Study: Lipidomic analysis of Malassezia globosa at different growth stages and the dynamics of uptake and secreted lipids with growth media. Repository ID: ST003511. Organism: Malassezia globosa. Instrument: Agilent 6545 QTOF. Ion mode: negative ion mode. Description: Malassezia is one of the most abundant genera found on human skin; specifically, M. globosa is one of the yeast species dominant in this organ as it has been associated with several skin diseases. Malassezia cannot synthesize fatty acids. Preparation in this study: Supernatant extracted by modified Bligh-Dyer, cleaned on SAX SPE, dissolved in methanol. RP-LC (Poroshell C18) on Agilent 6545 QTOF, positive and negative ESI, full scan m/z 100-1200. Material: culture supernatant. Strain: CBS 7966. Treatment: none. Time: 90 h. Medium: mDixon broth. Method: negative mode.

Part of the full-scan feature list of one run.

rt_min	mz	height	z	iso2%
0.92	373.263	1.3e3	-	-
0.92	852.563	1.1e3	-	-
0.92	593.407	1.0e3	-	-
0.92	339.182	9.8e2	-	-
0.92	497.294	1.9e3	-	-
0.92	900.588	1.8e3	1	-
0.92	737.521	1.5e3	-	-
0.92	239.129	1.4e3	-	-
0.92	127.112	1.2e3	-	-
0.92	301.202	1.2e3	-	-
0.92	403.250	1.1e3	-	-
0.92	367.213	1.1e3	-	-
0.92	922.565	1.0e3	-	-
0.92	371.244	1.0e3	-	-
0.92	425.259	9.7e2	-	-
0.93	985.600	2.4e3	1	-
0.93	555.293	2.1e3	-	-
0.93	939.595	1.9e3	1	-
0.93	838.583	1.8e3	1	-
0.93	818.490	1.7e3	-	-
0.93	971.619	1.3e3	1	-
0.93	345.229	1.2e3	-	-
0.93	354.235	1.2e3	-	-
0.93	353.235	1.1e3	-	-
0.93	299.188	1.0e3	-	-
0.93	606.292	1.0e3	-	-
0.93	468.979	2.7e3	1	30
0.93	355.231	2.6e3	-	-
0.93	392.230	1.9e3	-	-
0.93	109.041	1.6e3	-	-
0.93	424.279	1.5e3	-	-
0.93	556.297	1.4e3	-	-
0.93	349.203	1.2e3	-	-
0.93	199.115	9.6e2	-	-
0.94	188.029	1.4e3	-	-
0.94	172.831	1.2e3	-	-
0.94	969.604	1.1e3	1	-
0.94	371.248	9.5e2	-	-
0.95	338.198	1.7e3	-	-
0.95	460.307	1.4e3	-	-
